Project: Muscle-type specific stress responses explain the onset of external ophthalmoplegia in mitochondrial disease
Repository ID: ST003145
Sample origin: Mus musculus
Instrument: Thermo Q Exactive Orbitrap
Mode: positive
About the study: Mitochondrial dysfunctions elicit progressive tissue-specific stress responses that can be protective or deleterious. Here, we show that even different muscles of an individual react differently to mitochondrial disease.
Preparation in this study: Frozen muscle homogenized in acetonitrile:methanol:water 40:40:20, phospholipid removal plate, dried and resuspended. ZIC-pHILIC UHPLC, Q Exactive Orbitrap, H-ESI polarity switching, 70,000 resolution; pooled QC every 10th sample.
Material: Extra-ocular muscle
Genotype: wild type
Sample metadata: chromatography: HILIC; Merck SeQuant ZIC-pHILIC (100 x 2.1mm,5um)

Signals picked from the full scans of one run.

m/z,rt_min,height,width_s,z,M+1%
212.104,16.14,1.3e5,12,-,-
148.116,16.16,1.8e6,13,1,2
293.218,16.16,6.0e5,12,1,13
136.022,16.16,4.6e5,33,-,-
267.113,16.16,2.5e5,20,-,-
324.063,16.16,1.7e5,24,-,-
331.165,16.16,1.4e5,14,1,18
128.071,16.18,2.8e5,24,-,-
251.135,16.18,1.5e5,20,-,-
413.164,16.18,1.3e5,14,1,35
84.081,16.20,1.2e6,9,1,6
58.065,16.20,3.0e5,26,-,-
315.188,16.20,2.0e5,14,-,-
147.108,16.22,2.2e5,9,-,-
212.087,16.22,1.0e5,19,-,-
118.082,16.23,1.3e5,20,-,-
61.040,16.25,5.7e5,13,-,-
104.071,16.31,1.8e6,21,-,-
83.060,16.31,1.4e6,25,-,-
59.061,16.31,1.2e6,32,-,-
90.055,16.31,5.2e5,76,-,-
102.091,16.31,4.2e5,179,-,-
144.982,16.31,2.1e5,157,-,-
136.022,16.45,4.1e5,7,-,-
132.077,16.47,1.3e6,5,-,-
164.128,16.47,1.9e5,30,-,-
132.102,16.49,5.0e5,110,1,8
112.083,16.49,1.2e5,10,-,-
104.071,16.55,1.5e6,11,-,-
58.065,16.55,2.0e5,8,-,-
316.961,16.59,1.4e5,126,-,-
112.091,16.63,1.3e5,25,-,-
118.091,16.63,1.3e5,152,-,-
112.083,16.71,1.3e5,17,-,-
148.097,16.73,3.8e5,292,-,-
83.060,16.77,1.2e6,24,-,-
136.022,16.83,4.7e5,18,-,-
58.065,16.83,2.4e5,47,-,-
219.109,16.85,1.9e6,19,1,9
158.093,16.85,1.3e6,20,1,8
176.116,16.85,7.6e5,22,1,7
70.065,16.85,3.2e5,14,-,-
254.092,16.85,2.8e5,20,-,-
197.101,16.85,2.8e5,20,-,-
352.069,16.85,1.5e5,21,-,-
386.207,16.87,2.7e5,14,1,16
238.115,16.87,2.5e5,19,-,-
213.075,16.87,1.9e5,20,-,-
349.231,16.87,1.8e5,14,-,-
130.098,16.89,4.4e5,20,-,-
118.082,16.89,1.2e5,22,-,-
175.111,16.91,4.5e5,20,-,-
70.065,16.91,3.1e5,13,-,-
175.129,16.91,1.7e5,21,-,-
69.045,16.93,3.7e5,79,-,-
175.105,16.93,1.6e5,7,-,-
146.980,16.93,1.0e5,141,-,-
83.060,16.95,9.9e5,8,-,-
127.098,16.95,2.6e5,20,-,-
175.132,16.95,1.2e5,20,-,-
175.113,16.97,4.4e5,18,-,-
136.022,16.99,4.4e5,12,-,-
104.071,17.02,1.5e6,15,-,-
95.060,17.02,1.1e6,46,-,-
139.123,17.02,4.1e5,239,-,-
113.084,17.02,2.4e5,63,-,-
176.961,17.02,1.6e5,158,-,-
124.041,17.02,1.6e5,49,-,-
139.018,17.04,1.2e6,22,-,-
112.083,17.10,1.4e5,31,-,-
74.095,17.12,2.5e5,7,-,-
104.071,17.14,1.3e6,19,-,-
275.934,17.24,1.3e5,176,-,-
112.084,17.26,1.6e5,22,-,-
139.018,17.28,1.2e6,67,-,-
136.022,17.28,5.0e5,13,-,-
139.123,17.28,3.8e5,14,-,-
164.067,17.30,4.9e5,475,-,-
276.975,17.38,1.1e5,241,-,-
136.022,17.40,4.4e5,5,-,-
139.123,17.40,3.2e5,5,-,-
300.984,17.42,1.5e5,107,-,-
83.060,17.44,9.4e5,24,-,-
74.099,17.44,1.1e5,26,-,-
58.065,17.46,1.7e5,26,-,-
118.082,17.48,1.4e5,43,-,-
136.022,17.50,4.4e5,7,-,-
132.077,17.52,5.4e5,5,-,-
189.135,17.56,1.4e5,20,-,-
114.066,17.64,2.0e6,12,-,-
136.022,17.68,4.4e5,14,-,-
139.123,17.70,3.4e5,19,-,-
139.123,17.80,3.6e5,11,-,-
58.065,17.88,1.6e5,5,-,-
136.022,17.90,5.5e5,14,-,-
143.040,17.92,2.8e5,131,-,-
118.082,17.92,1.2e5,55,-,-
114.066,17.98,2.0e6,33,-,-
59.061,17.98,1.1e6,17,-,-
83.060,17.98,8.0e5,20,-,-
